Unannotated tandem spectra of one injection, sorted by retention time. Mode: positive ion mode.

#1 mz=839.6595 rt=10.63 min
178.1593/2 309.2819/5 310.2777/4 311.2858/4 313.1972/2 357.3069/2 581.4145/2 668.5437/2 682.6351/3 706.1495/2 821.5402/3 821.8889/2 835.5877/4 835.7002/5 836.5742/4 836.6309/2 836.6995/3 836.7989/2 837.5449/2 837.6519/9 837.7255/2 839.6586/100

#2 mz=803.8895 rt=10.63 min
117.0907/13 175.1331/6 283.2662/11 313.1977/6 325.2188/7 380.2446/7 409.2660/8 438.2891/12 496.3330/8 496.8294/9 583.8910/9 612.4135/8 613.4160/6 621.4111/7 737.5028/12 795.5400/16 801.2374/25 801.5702/41 801.8447/10 801.9039/31 802.2428/20 803.8904/100

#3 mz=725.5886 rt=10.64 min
87.0436/4 200.1217/4 285.8463/3 371.2433/4 401.2168/3 401.9377/3 447.2981/3 679.4448/3 685.4374/48 686.4387/19 687.4404/5 706.1545/26 706.4796/17 706.8163/11 707.1555/5 707.4994/4 722.4910/3 723.1685/3 723.5121/7 723.5891/6 723.8288/5 725.5905/100

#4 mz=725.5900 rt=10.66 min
87.0377/3 157.1030/3 203.1281/3 437.2811/2 474.3216/3 620.4149/3 665.4772/3 683.4584/3 685.4345/29 686.4397/18 687.4426/2 706.1495/26 706.3995/3 706.4827/29 706.8157/21 707.1608/7 707.4844/5 723.1625/8 723.4897/7 723.5737/5 723.8301/6 725.5887/100

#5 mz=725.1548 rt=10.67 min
81.0332/4 87.0440/13 117.0898/4 215.1445/4 244.1652/4 339.8824/4 580.0538/4 685.4402/50 686.4354/26 687.4250/5 706.1498/52 706.4846/35 706.8198/29 707.1497/11 721.5136/6 721.5875/5 721.6467/8 722.5405/7 723.1607/21 723.4995/10 723.5954/11 725.1538/100

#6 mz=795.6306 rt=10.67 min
117.0920/6 175.1288/3 215.1470/4 286.8634/4 305.8708/3 309.2759/7 344.9026/4 380.2513/5 438.2923/4 447.2894/4 467.8078/5 496.3306/3 505.3249/3 525.8585/3 583.9012/4 679.4704/5 737.4931/6 791.6734/4 793.4945/29 793.5956/3 794.0453/4 795.6295/100

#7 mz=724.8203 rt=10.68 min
87.0441/18 200.1186/5 203.1290/6 229.1470/7 283.2599/11 284.2684/5 685.4378/65 686.4390/28 687.4453/5 706.1527/39 706.4810/42 706.8232/11 707.1515/9 707.4703/5 721.5224/11 721.5765/5 721.6378/6 721.6868/5 722.2015/5 722.4988/6 723.1656/21 724.8171/100

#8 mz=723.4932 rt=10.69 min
87.0440/25 117.0902/17 233.1765/17 283.2615/83 284.2695/22 677.4462/21 685.4374/100 686.4429/53 706.0972/24 706.1493/40 706.8291/18 719.6034/17 720.4955/26 720.6287/33 720.8260/26 721.5163/53 721.5818/19 721.6339/31 723.4960/89

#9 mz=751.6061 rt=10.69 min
235.1644/4 453.2894/4 465.3489/4 469.3481/3 706.1503/3 706.4727/4 706.8301/8 724.8042/3 724.8410/4 725.4906/5 725.8130/4 726.1512/5 747.5831/4 748.5027/4 748.5587/3 748.8431/3 749.0259/3 749.1874/3 749.5042/11 749.6112/6 749.8337/14 751.6023/100

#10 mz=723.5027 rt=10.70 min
117.0906/32 175.1309/23 215.1450/21 229.1389/25 258.1597/19 283.2593/81 284.2663/23 325.2184/19 389.2443/20 685.4387/100 686.4340/54 706.1468/44 706.4905/33 720.5191/25 720.5711/19 720.6028/26 720.6325/31 721.5017/30 721.5718/20 721.6080/23 721.6407/27 723.5021/74

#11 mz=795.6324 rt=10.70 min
117.0918/6 164.9213/3 195.1530/3 233.1740/5 273.1928/4 310.2772/3 325.2278/3 380.2455/4 438.7990/6 447.2977/3 467.2967/4 525.3638/6 583.3937/3 621.4127/3 642.4305/3 738.5031/3 747.4774/3 792.5453/3 792.6760/4 793.1984/3 793.4952/24 795.6296/100

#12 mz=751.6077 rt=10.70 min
87.0453/2 117.0863/3 175.1304/3 229.1510/2 445.2856/2 541.3744/2 621.4211/3 725.1572/4 725.8287/4 726.1514/2 747.4849/3 748.1751/6 748.3142/2 748.4946/10 748.5924/8 749.0090/3 749.1948/3 749.5069/11 749.5596/5 749.6023/7 749.8464/14 751.6077/100

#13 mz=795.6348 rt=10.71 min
99.0804/4 117.0900/5 267.1711/4 305.8812/3 309.2789/4 310.2872/3 383.2596/2 389.2497/3 409.2697/3 438.2857/4 447.3002/3 467.3133/4 545.3668/3 563.3759/3 583.4024/4 679.4638/4 747.4973/3 791.6728/4 793.4984/21 793.6219/5 793.9918/3 795.6330/100

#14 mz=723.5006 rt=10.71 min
87.0430/25 99.0786/30 115.0702/16 117.0881/29 229.1397/20 283.2619/31 284.2666/28 341.1930/12 387.2301/14 469.3503/13 685.4414/76 685.6340/13 686.4409/37 706.1304/13 719.4899/14 719.9969/15 720.5250/12 720.6337/33 721.5048/19 721.5720/25 721.6419/19 723.5001/100

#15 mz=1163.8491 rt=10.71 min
200.1240/2 251.0681/3 357.2771/5 358.2827/5 397.2721/10 398.2448/2 398.2782/2 416.2867/2 771.4971/2 771.5463/8 772.5552/3 773.5502/2 789.5810/5 790.5821/2 1076.2345/4 1076.7242/2 1076.7935/3 1159.8699/2 1159.9089/2 1162.1151/2 1162.1985/2 1163.8519/100

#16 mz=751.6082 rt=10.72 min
101.0711/3 309.2838/3 311.2844/3 336.9716/2 387.9353/3 688.6432/2 702.4790/3 706.1498/4 725.1495/3 725.8313/9 747.4879/2 748.1771/4 748.5025/10 748.6113/4 748.6577/4 748.8383/5 748.9937/3 749.0490/3 749.5105/21 749.6129/6 749.8487/13 751.6082/100

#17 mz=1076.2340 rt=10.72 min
87.0420/7 203.1243/3 235.1589/5 261.1543/3 457.3007/3 621.4380/4 741.5757/3 969.6595/5 989.1548/3 1047.7416/8 1048.2424/7 1048.7340/3 1052.7043/3 1053.2128/3 1053.7551/3 1054.2131/6 1072.2810/3 1073.2623/9 1073.7422/12 1074.2670/12 1074.7034/3 1076.2328/100

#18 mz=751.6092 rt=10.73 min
101.0698/2 706.1573/4 706.4877/4 706.8209/2 725.1445/5 725.4944/5 725.8262/3 726.1719/4 726.4998/2 747.6029/3 747.6716/2 748.2082/2 748.2559/2 748.5137/9 748.5919/4 748.6567/5 748.8472/2 749.0073/3 749.1827/2 749.5012/10 749.8419/8 751.6104/100

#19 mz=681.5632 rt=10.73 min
337.1058/62 338.1002/7 365.1379/100 366.1418/24 439.2031/4 495.2645/4 574.3721/3 663.4598/9 678.4156/10 678.4913/3 679.4069/4 679.4526/5 679.5513/7 681.5658/93

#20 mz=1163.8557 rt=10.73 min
195.1320/2 200.1198/2 357.2790/7 358.2834/5 359.2934/4 397.2674/17 397.3904/2 398.2795/4 415.2813/3 416.2929/3 706.5033/2 771.5525/14 772.5065/2 772.5606/4 789.3885/2 789.5786/5 790.5736/4 1048.7506/2 1075.7549/3 1076.2252/5 1077.2550/2 1163.8546/100

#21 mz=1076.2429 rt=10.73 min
99.0850/3 203.1265/4 206.1412/3 229.1371/3 233.1788/2 341.2177/3 343.2147/2 763.4781/3 777.5369/7 951.6616/3 1030.2034/3 1047.7185/4 1048.2323/5 1048.7329/3 1052.7294/5 1053.2347/5 1054.2061/2 1054.5283/3 1073.2533/15 1073.7484/17 1074.2461/8 1076.2322/100

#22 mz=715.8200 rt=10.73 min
87.0449/50 117.0900/14 138.1818/14 175.1378/16 247.8301/17 283.2637/24 295.8550/18 403.2530/42 438.2862/16 468.3081/19 495.3217/13 533.3409/17 582.8875/14 641.4658/14 647.5332/14 712.1457/16 712.5843/30 713.4840/15 713.5654/47 713.8257/21 714.1599/38 715.8219/100

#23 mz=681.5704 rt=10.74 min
81.0308/3 87.0439/4 337.1049/41 338.1101/14 365.0433/4 365.1359/96 366.1411/18 495.2685/5 551.3243/4 607.3967/5 632.4089/3 663.4709/6 678.4158/6 679.4357/5 679.5321/4 681.5685/100

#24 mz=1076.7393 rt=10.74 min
87.0449/5 117.0899/3 200.1197/8 216.0171/3 391.2608/3 505.3402/5 679.4607/3 853.5901/3 885.5167/3 970.6901/3 1047.7367/5 1048.2317/6 1048.7338/11 1053.2174/7 1053.7382/5 1068.6230/3 1073.1920/4 1073.2417/6 1073.7539/19 1074.2521/18 1074.7474/10 1076.7382/100

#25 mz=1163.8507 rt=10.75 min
357.2730/5 397.2718/14 398.2738/7 415.3009/4 434.2977/4 771.4996/4 771.5683/18 772.5468/11 789.5774/6 827.5580/4 1047.7197/4 1075.7133/4 1075.9816/4 1076.2284/8 1076.7124/6 1077.2576/4 1077.7295/5 1078.2338/5 1126.6825/4 1161.0103/4 1161.5941/4 1163.8552/100

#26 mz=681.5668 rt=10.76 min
337.1046/48 338.1090/5 365.1367/93 366.1416/17 367.1435/3 495.2695/3 663.4512/4 666.6494/3 678.4166/6 679.4622/5 679.5517/4 681.5660/100

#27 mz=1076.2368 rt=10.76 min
87.0455/3 99.0798/3 215.1482/2 621.4027/3 679.4650/2 795.5493/4 853.5893/3 861.1643/3 1046.9457/2 1048.2361/5 1048.7378/3 1052.6971/3 1052.7565/3 1053.2367/5 1053.2693/4 1054.2225/2 1072.2424/3 1073.2463/11 1073.7502/9 1074.2599/15 1074.5806/2 1076.2316/100

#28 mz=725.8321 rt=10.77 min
81.0311/3 87.0441/9 117.0911/4 186.1250/4 247.8306/3 258.1604/3 284.2680/2 371.2419/2 389.2516/3 505.3423/2 621.4252/3 679.4571/4 685.4406/16 686.4337/4 706.1521/4 706.4890/4 706.8303/4 723.1650/10 723.5012/12 723.8342/10 724.1783/13 725.8337/100

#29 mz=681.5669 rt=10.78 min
117.0844/2 210.8585/2 337.1056/43 338.1082/14 365.0638/2 365.1367/62 366.1381/23 367.1365/3 439.2035/3 495.2699/2 663.4484/3 664.4570/3 678.4080/7 679.4564/5 679.5665/3 681.5652/100

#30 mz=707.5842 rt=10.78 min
87.0451/9 175.1327/9 186.1258/15 267.1785/12 325.2219/14 351.2251/9 365.1353/78 366.1386/18 409.2714/7 438.2891/11 447.2955/14 467.3128/10 525.3500/8 612.4086/10 621.4103/9 704.4890/16 704.8365/8 705.4843/23 705.5729/8 705.8021/21 705.9672/8 707.5818/100

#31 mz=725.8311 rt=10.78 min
81.0324/2 87.0450/5 99.0807/3 101.0951/3 117.0900/3 244.1668/3 267.1747/2 302.2079/2 505.3422/2 554.3715/2 563.3765/3 679.4608/2 685.4385/10 686.4304/4 706.4781/5 722.5836/3 723.1638/4 723.4960/10 723.5399/5 723.8400/5 724.1784/7 725.8308/100

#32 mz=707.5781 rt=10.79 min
101.0976/6 117.0908/7 247.8298/6 345.2420/4 365.1357/44 366.1330/24 447.3005/4 467.3085/5 496.8287/7 505.3330/6 525.3464/6 563.3845/5 621.4182/4 679.4509/5 680.4664/5 704.4962/6 705.1595/11 705.4696/10 705.5189/7 705.8020/8 706.0629/5 707.5797/100

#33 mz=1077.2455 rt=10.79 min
81.0305/3 87.0447/8 117.0882/4 679.4504/2 795.5590/3 796.5494/2 970.6716/2 995.1750/2 1047.7416/2 1048.2444/3 1052.7255/5 1053.2194/7 1073.2665/5 1073.6891/4 1073.7534/7 1074.2520/11 1074.7681/12 1074.8762/3 1075.2605/5 1075.5574/2 1075.7258/67 1077.2483/100

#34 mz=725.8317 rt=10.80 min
87.0437/3 117.0908/4 157.1237/2 175.1298/3 186.1250/2 229.1423/2 233.1752/3 273.1859/5 305.8719/3 363.9172/2 438.2903/2 621.4199/3 679.4556/2 685.4350/9 686.4346/4 706.4766/2 723.1604/4 723.4954/7 723.5972/2 723.8387/13 724.1730/8 725.8311/100

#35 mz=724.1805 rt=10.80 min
81.0307/31 117.0898/33 233.1805/20 244.1639/23 283.2606/39 286.8567/18 325.2201/36 331.2141/23 380.2508/25 447.3009/22 467.3119/21 496.3215/20 621.4172/25 679.4600/29 685.4387/100 686.4396/32 706.4896/21 718.1661/29 721.4984/19 721.6004/22 722.1697/20 724.1812/58

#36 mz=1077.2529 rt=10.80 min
87.0453/6 117.0897/3 157.1225/3 203.1268/3 737.5114/5 794.5499/3 796.5718/2 1047.6917/3 1048.7711/2 1052.7150/3 1053.2332/5 1053.7379/5 1073.2371/9 1073.7542/8 1074.2454/9 1074.2853/10 1074.7743/24 1075.1477/2 1075.2759/6 1075.5160/4 1075.7245/51 1077.2491/100

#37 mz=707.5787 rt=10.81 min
117.0919/4 157.1229/5 273.1947/4 337.1034/6 365.1358/52 366.1424/15 389.2503/12 409.7745/5 467.7954/4 496.3233/5 496.8288/4 505.3263/4 704.2019/5 704.5068/12 704.8241/13 704.9840/6 705.1317/4 705.1664/4 705.4691/11 705.7959/12 705.9828/8 707.5779/100

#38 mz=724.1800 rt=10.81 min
81.0296/19 87.0440/26 99.0785/26 117.0902/59 157.1215/19 175.1362/18 186.1226/21 283.2618/26 284.2653/20 305.8737/20 389.2667/18 429.2837/20 447.2875/20 467.3052/20 505.3337/19 685.4387/70 686.4400/33 721.4995/24 721.5622/20 721.6450/22 722.5355/23 724.1785/100

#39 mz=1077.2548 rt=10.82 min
87.0458/9 203.1268/4 302.2168/2 371.2358/2 563.3752/4 737.4963/5 738.5123/2 795.5755/2 911.6270/4 969.6732/3 969.9879/3 1048.2263/3 1053.2034/3 1070.6466/3 1073.2317/5 1073.7571/11 1074.2556/13 1074.4088/2 1074.7740/10 1075.2704/8 1075.7283/51 1077.2458/100

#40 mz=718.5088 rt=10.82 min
81.0299/22 87.0444/27 101.0950/19 117.0885/21 175.1376/29 186.1230/35 247.8315/39 283.2605/100 313.2040/24 325.2185/18 331.2099/25 371.2406/19 389.2439/18 447.2881/23 467.3150/25 467.8076/28 563.3839/21 621.4132/21 679.4554/26 715.4777/43 715.8169/47 716.1539/39

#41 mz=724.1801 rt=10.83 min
87.0434/31 99.0807/25 117.0909/34 157.1211/21 175.1310/26 233.1748/31 244.1634/21 247.8297/21 267.1753/25 305.8719/22 306.2086/19 364.2509/26 438.7910/26 467.3105/28 496.3307/23 525.3489/24 563.3721/24 621.4130/25 685.4277/69 686.4326/22 721.5952/19 724.1765/100

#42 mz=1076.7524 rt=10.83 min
87.0458/2 99.0827/2 186.1237/2 200.1206/2 233.1734/2 348.2145/2 478.3173/2 563.3740/2 621.4105/2 737.4775/2 738.5155/2 795.5504/3 805.9490/2 853.5794/3 911.6398/2 969.6730/4 1053.2332/2 1073.2896/4 1073.7582/6 1074.2692/11 1074.7736/7 1076.7496/100

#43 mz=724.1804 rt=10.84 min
87.0435/20 99.0796/17 117.0904/22 157.1216/24 175.1337/35 233.1769/22 283.2633/26 302.2044/17 325.2192/17 447.2907/24 467.3075/28 496.3235/25 505.3326/21 563.3691/22 621.4207/20 679.4563/24 685.4368/31 686.4395/16 721.5079/21 721.5841/22 722.5084/21 724.1800/100

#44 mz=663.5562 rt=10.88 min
101.0684/7 177.1040/4 197.1312/5 206.1711/4 226.9607/4 228.7907/4 229.1464/5 283.2756/4 327.0720/5 337.0981/7 351.1274/7 455.0305/5 495.2759/4 594.0054/4 602.3845/4 659.3674/5 660.4678/6 660.5199/7 661.4464/33 661.5452/8 661.7841/22 663.5547/100

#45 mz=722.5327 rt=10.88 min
99.0785/59 117.0911/94 175.1323/86 186.1247/61 267.1765/46 273.1843/46 283.2644/59 325.2201/68 363.9114/46 389.2522/100 409.2650/47 409.7689/56 438.2908/52 447.2921/87 467.3082/75 496.3344/56 496.8328/44 525.3543/48 554.3744/68 563.3776/55 621.4202/64 679.4584/81

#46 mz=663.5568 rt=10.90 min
236.2339/2 243.2169/2 278.9378/3 300.2041/3 320.1839/4 324.0533/2 350.1957/3 365.1277/2 366.1377/4 383.1490/3 420.1837/2 525.3484/2 531.3992/3 536.3586/2 607.3963/3 660.4719/3 660.5027/2 661.3973/2 661.4344/5 661.7866/13 661.9548/4 663.5547/100

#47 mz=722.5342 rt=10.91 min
87.0434/66 99.0802/52 101.0969/57 117.0909/70 186.1238/71 215.1445/46 233.1718/40 273.1871/43 325.2181/86 380.2444/52 389.2541/49 409.2674/81 438.2910/85 447.2965/100 467.3093/71 496.3292/90 505.3323/64 563.3772/56 621.4160/50 679.4592/95 680.4618/42 685.4420/52

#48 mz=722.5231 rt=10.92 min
99.0794/66 117.0904/73 157.1219/54 175.1330/64 186.1234/57 233.1735/49 267.1777/47 305.8701/67 313.2016/46 325.2171/42 389.2504/76 409.2672/84 438.2850/79 447.2931/100 467.3137/95 496.3252/45 505.3322/70 525.3520/47 554.8746/47 563.3787/59 621.4224/69 679.4559/96

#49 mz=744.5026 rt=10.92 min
81.0269/6 87.0448/20 117.0876/6 186.1270/8 226.9527/7 309.2729/12 315.2017/6 389.2574/6 417.2406/5 609.5977/6 725.1609/6 725.4943/69 725.8309/82 726.1668/44 726.3409/7 726.4988/29 729.5115/6 741.4771/8 741.5422/6 742.5300/8 742.8481/13 744.5012/100

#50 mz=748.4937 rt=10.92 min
226.9564/7 309.2424/6 309.2765/31 310.2787/9 725.5002/59 725.8379/100 726.1654/54 726.5071/48 726.8211/6 744.1677/7 744.4979/23 744.8342/38 745.1608/26 745.5026/11 745.5601/7 745.6083/7 745.8371/15 746.5151/10 746.5960/11 746.6453/10 746.8712/11 748.4868/10

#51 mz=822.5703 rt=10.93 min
87.0394/8 157.1214/12 273.1960/6 331.2433/8 364.2538/9 380.2657/6 438.7944/6 439.2921/6 525.3517/7 615.4675/6 616.5867/6 621.4243/6 795.5206/6 819.5881/9 819.6550/10 819.9088/7 820.1146/6 820.5861/30 820.6526/10 820.9227/14 821.0545/13 822.5653/100

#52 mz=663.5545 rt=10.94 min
81.0705/2 173.0450/3 175.1500/2 189.1568/3 203.1854/3 235.1888/3 283.2619/3 311.3084/3 325.1290/2 339.0285/3 346.9150/2 365.1214/3 409.2775/2 495.2483/2 593.5225/3 642.7521/2 660.5144/5 660.5800/2 661.4444/15 661.7924/6 661.9459/4 663.5541/100

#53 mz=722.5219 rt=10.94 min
99.0805/66 117.0902/100 157.1231/85 175.1317/72 215.1466/63 233.1758/57 267.1771/56 305.8745/60 325.2242/58 389.2507/65 409.2667/78 438.2863/58 447.2920/83 496.3265/75 496.8357/66 505.3344/80 525.3500/78 554.3712/76 563.3759/70 621.4188/75 679.4570/88 718.5035/75

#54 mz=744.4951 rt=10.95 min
87.0416/12 186.1261/6 309.2771/18 325.2263/5 516.3375/5 538.3322/5 703.5364/6 725.4993/51 725.8340/51 726.1708/43 726.5011/15 726.8527/8 740.6171/6 741.1920/10 741.4658/5 741.5091/6 741.5864/5 741.6203/5 742.5216/31 742.5856/7 742.8485/32 744.5021/100

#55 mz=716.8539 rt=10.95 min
99.0806/40 115.0761/40 117.0906/94 175.1331/43 186.1254/79 233.1775/30 244.1684/31 247.8310/70 267.1773/59 305.8698/94 313.2007/34 325.2231/39 380.2506/76 389.2562/47 409.2655/45 438.2874/41 438.7958/33 447.2943/67 467.3087/100 467.8147/49 496.3285/57 505.3387/56

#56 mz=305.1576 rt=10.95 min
90.9790/4 140.0748/3 203.1102/4 214.1754/5 303.2641/3 305.1565/100

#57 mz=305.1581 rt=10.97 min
82.9492/3 91.0600/6 135.1142/2 163.9044/2 170.9574/2 212.2378/12 213.2364/2 263.1255/2 305.1556/100

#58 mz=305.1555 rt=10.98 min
85.0281/2 127.0771/4 138.9112/3 145.0819/3 212.2418/5 222.9717/3 237.0007/3 265.2436/3 303.1005/2 303.1427/10 305.1545/100

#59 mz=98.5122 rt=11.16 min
77.9994/13 80.9699/7 86.0075/6 87.0038/81 89.0010/5 90.0019/3 90.9471/9 95.9871/5 96.0096/100 97.0093/45

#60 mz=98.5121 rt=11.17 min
74.9507/4 78.0039/5 79.0007/9 80.9775/4 86.0066/9 87.0044/100 89.0011/4 90.9462/8 92.9492/7 95.9854/6 96.0088/91 96.1014/4 97.0082/17

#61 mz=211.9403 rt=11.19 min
105.0379/34 117.9948/7 129.0562/10 138.1259/9 139.0157/9 149.0578/100 158.0238/7 165.9912/10 169.9079/10 170.9162/32 173.9566/9 176.8727/9 181.9726/8 188.9210/34 193.1375/11 193.9313/61 196.9375/8 205.9238/7 206.9444/11 208.9173/7 209.9345/9 211.9378/98

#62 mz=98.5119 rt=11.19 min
74.9509/3 80.9718/7 86.0039/8 87.0041/100 88.0010/8 88.9426/6 90.9474/9 95.0119/4 96.0096/74 97.0116/32

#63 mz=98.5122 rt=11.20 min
77.9992/17 78.9958/3 80.9760/3 81.0430/4 86.0051/10 87.0048/100 88.0041/8 88.8882/5 88.9524/6 95.0116/4 96.0094/97 97.0098/37

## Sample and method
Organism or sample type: Homo sapiens
Mass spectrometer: maXis
Material: feces
Title: Danone fermentation study
Keywords: fecal, fermentation, fermented foods
